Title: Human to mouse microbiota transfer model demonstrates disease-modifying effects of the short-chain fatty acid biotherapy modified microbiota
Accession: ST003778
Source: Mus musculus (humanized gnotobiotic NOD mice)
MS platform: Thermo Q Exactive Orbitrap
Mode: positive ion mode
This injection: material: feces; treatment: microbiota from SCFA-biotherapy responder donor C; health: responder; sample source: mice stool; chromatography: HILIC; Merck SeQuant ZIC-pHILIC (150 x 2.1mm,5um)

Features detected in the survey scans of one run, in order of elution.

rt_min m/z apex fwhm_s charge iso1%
9.46 350.208 9.1e5 28 - -
9.48 455.117 3.7e6 26 - -
9.48 294.156 3.7e6 48 - -
9.48 174.022 3.4e6 17 - -
9.48 295.128 3.3e6 138 - -
9.48 396.193 2.8e6 18 - -
9.48 100.076 1.7e6 16 - -
9.48 209.054 1.7e6 13 - -
9.48 277.085 1.3e6 14 - -
9.48 288.125 1.2e6 56 - -
9.48 188.075 1.1e6 11 - -
9.48 378.174 1.1e6 16 - -
9.48 334.177 1.0e6 22 - -
9.49 152.071 4.9e6 25 - -
9.49 387.176 2.6e6 43 - -
9.49 360.129 1.3e6 25 - -
9.49 355.187 1.1e6 62 - -
9.51 225.124 3.3e6 20 - -
9.51 206.139 1.4e6 15 - -
9.51 201.124 1.1e6 51 - -
9.51 310.129 9.9e5 24 - -
9.51 197.101 9.7e5 10 - -
9.53 250.129 2.2e6 28 - -
9.53 245.150 2.1e6 16 - -
9.53 382.208 1.5e6 43 - -
9.53 364.139 1.3e6 19 - -
9.53 371.146 1.3e6 67 - -
9.53 368.193 9.5e5 9 - -
9.54 224.103 3.3e6 20 - -
9.54 233.113 1.5e6 20 - -
9.54 394.198 1.3e6 31 - -
9.54 167.082 1.0e6 15 - -
9.56 229.155 3.5e6 16 - -
9.56 224.114 2.0e6 19 - -
9.56 310.149 1.8e6 24 - -
9.56 376.186 1.3e6 17 - -
9.56 336.156 1.3e6 15 - -
9.56 196.083 1.1e6 21 - -
9.56 162.113 1.1e6 10 - -
9.56 189.076 9.2e5 30 - -
9.56 205.119 9.1e5 34 - -
9.57 213.124 5.1e6 19 - -
9.57 215.139 4.1e6 26 - -
9.57 214.119 2.9e6 43 - -
9.57 250.094 2.2e6 25 - -
9.57 244.082 2.1e6 56 - -
9.57 394.162 1.5e6 22 - -
9.57 235.108 1.5e6 25 - -
9.57 374.206 1.2e6 37 - -
9.57 381.178 1.1e6 9 - -
9.57 192.124 1.0e6 29 - -
9.59 231.114 2.6e6 17 - -
9.59 273.108 1.2e6 21 - -
9.60 299.161 1.7e6 25 - -
9.60 400.160 1.7e6 48 - -
9.60 207.087 1.5e6 15 - -
9.60 114.055 1.4e6 80 - -
9.60 201.107 1.3e6 23 - -
9.60 120.066 1.2e6 5 - -
9.60 481.303 1.2e6 21 - -
9.60 437.189 9.8e5 8 - -
9.60 189.088 9.3e5 24 - -
9.62 829.182 1.7e6 18 - -
9.62 397.162 1.2e6 46 - -
9.62 249.087 9.3e5 25 - -
9.63 309.145 5.1e6 21 - -
9.63 166.050 2.1e6 15 - -
9.63 370.163 1.7e6 24 - -
9.63 348.145 1.5e6 14 - -
9.63 225.098 1.3e6 32 - -
9.63 357.166 1.3e6 58 - -
9.63 386.145 1.1e6 14 - -
9.65 158.118 4.8e6 20 - -
9.65 270.134 3.8e6 60 - -
9.65 436.184 2.9e6 18 - -
9.65 278.064 1.8e6 16 - -
9.65 170.093 1.5e6 15 - -
9.66 238.083 4.9e6 20 - -
9.66 586.177 2.7e6 32 - -
9.66 344.183 2.4e6 38 - -
9.66 275.102 1.4e6 12 - -
9.66 266.114 1.2e6 33 - -
9.66 292.166 1.1e6 23 - -
9.66 100.039 1.0e6 15 - -
9.66 319.141 1.0e6 8 - -
9.66 186.040 9.4e5 8 - -
9.68 217.072 1.9e6 27 - -
9.69 286.093 2.0e6 23 - -
9.69 392.182 1.4e6 18 - -
9.69 178.071 1.2e6 48 - -
9.69 129.066 9.3e5 14 - -
9.71 212.104 2.8e6 23 - -
9.71 231.134 2.0e6 41 - -
9.71 416.155 1.2e6 68 - -
9.71 241.082 1.2e6 20 - -
9.71 206.139 1.1e6 16 - -
9.71 310.114 1.1e6 42 - -
9.72 177.066 5.0e6 15 - -
9.72 264.074 2.0e6 17 - -
9.72 212.140 1.8e6 13 - -
9.72 330.214 1.6e6 16 - -
9.72 345.165 1.6e6 20 - -
9.72 181.098 1.0e6 28 - -
9.74 210.113 3.9e6 27 - -
9.74 175.080 3.3e6 34 - -
9.74 238.071 2.8e6 22 - -
9.74 228.123 2.0e6 24 - -
9.74 265.192 1.3e6 35 - -
9.74 328.160 1.2e6 17 - -
9.74 235.072 9.1e5 19 - -
9.75 254.124 2.2e6 34 - -
9.75 346.149 1.2e6 41 - -
9.75 421.162 1.2e6 17 - -
9.75 300.107 1.0e6 50 - -
9.75 338.123 9.1e5 10 - -
9.77 259.080 1.8e6 28 - -
9.77 196.108 1.2e6 16 - -
9.77 371.182 1.0e6 38 - -
9.77 243.097 9.8e5 35 - -
9.78 377.135 1.7e6 19 - -
9.78 168.077 1.6e6 14 - -
9.78 525.268 1.2e6 24 - -
9.78 293.124 1.1e6 10 - -
9.78 354.167 9.3e5 9 - -
9.80 175.108 2.1e6 25 - -
9.80 138.055 2.0e6 12 - -
9.80 306.182 1.7e6 16 - -
9.80 202.072 1.5e6 58 - -
9.80 378.119 1.1e6 65 - -
9.81 239.103 2.5e6 33 - -
9.81 203.103 2.3e6 17 - -
9.81 264.145 1.5e6 31 - -
9.81 587.181 1.0e6 29 - -
9.81 404.155 9.8e5 9 - -
9.83 253.093 4.4e6 15 - -
9.83 298.128 1.8e6 39 - -
9.83 653.326 1.0e6 7 - -
9.84 183.077 2.7e6 31 - -
9.86 171.113 2.7e6 93 - -
9.86 191.103 2.0e6 34 - -
9.86 245.077 1.9e6 11 - -
9.86 166.074 1.2e6 4 - -
9.86 166.107 1.0e6 17 - -
9.86 264.086 9.3e5 52 - -
9.86 406.209 9.3e5 6 - -
9.87 292.140 4.8e6 83 - -
9.87 154.087 4.1e6 13 - -
9.87 314.174 9.9e5 9 - -
9.89 167.038 3.3e6 32 - -
9.89 243.108 2.7e6 31 - -
9.89 113.035 2.2e6 13 - -
9.89 209.093 2.1e6 20 - -
9.89 276.108 1.9e6 139 - -
9.89 149.060 1.4e6 16 - -
9.89 218.122 9.7e5 22 - -
9.89 237.098 9.7e5 26 - -
9.89 131.049 9.3e5 14 - -
9.89 382.198 9.2e5 13 - -
9.90 164.075 3.9e6 13 - -
9.90 444.187 9.1e5 5 - -
9.92 161.092 2.5e6 13 - -
9.92 103.054 1.3e6 14 - -
9.92 118.065 1.2e6 15 - -
9.93 277.117 3.5e6 22 - -
9.93 237.160 3.2e6 24 - -
9.93 321.145 1.4e6 33 - -
9.93 209.129 1.4e6 11 - -
9.93 414.140 1.4e6 43 - -
9.95 129.105 4.3e6 14 - -
9.95 256.140 3.9e6 22 - -
9.95 358.163 2.6e6 43 - -
9.95 171.066 1.7e6 24 - -
9.95 332.172 1.6e6 12 - -
9.95 369.166 1.5e6 116 - -
9.95 320.134 1.5e6 25 - -
9.95 211.072 1.2e6 40 - -
9.95 439.173 1.1e6 26 - -
9.95 296.075 1.1e6 64 - -
9.97 309.181 2.7e6 18 - -
9.97 208.083 1.7e6 30 - -
9.97 126.066 1.4e6 12 - -
9.97 291.134 1.2e6 69 - -
9.98 167.082 3.3e6 14 - -
9.98 381.166 1.6e6 42 - -
9.98 238.128 1.6e6 23 - -
9.98 211.134 9.2e5 9 - -
10.00 206.066 4.8e6 15 - -
10.00 239.140 2.2e6 19 - -
10.00 257.150 1.3e6 30 - -
10.00 291.120 1.1e6 38 - -
10.00 246.117 1.1e6 17 - -
10.01 190.098 5.2e6 14 - -
10.01 270.110 3.4e6 18 - -
10.01 175.123 1.9e6 14 - -
10.01 266.125 1.3e6 19 - -
10.01 410.165 1.1e6 32 - -
10.01 169.061 9.9e5 54 - -
10.03 541.340 3.5e6 46 - -
10.03 193.098 1.9e6 19 - -
10.03 230.994 1.4e6 15 - -
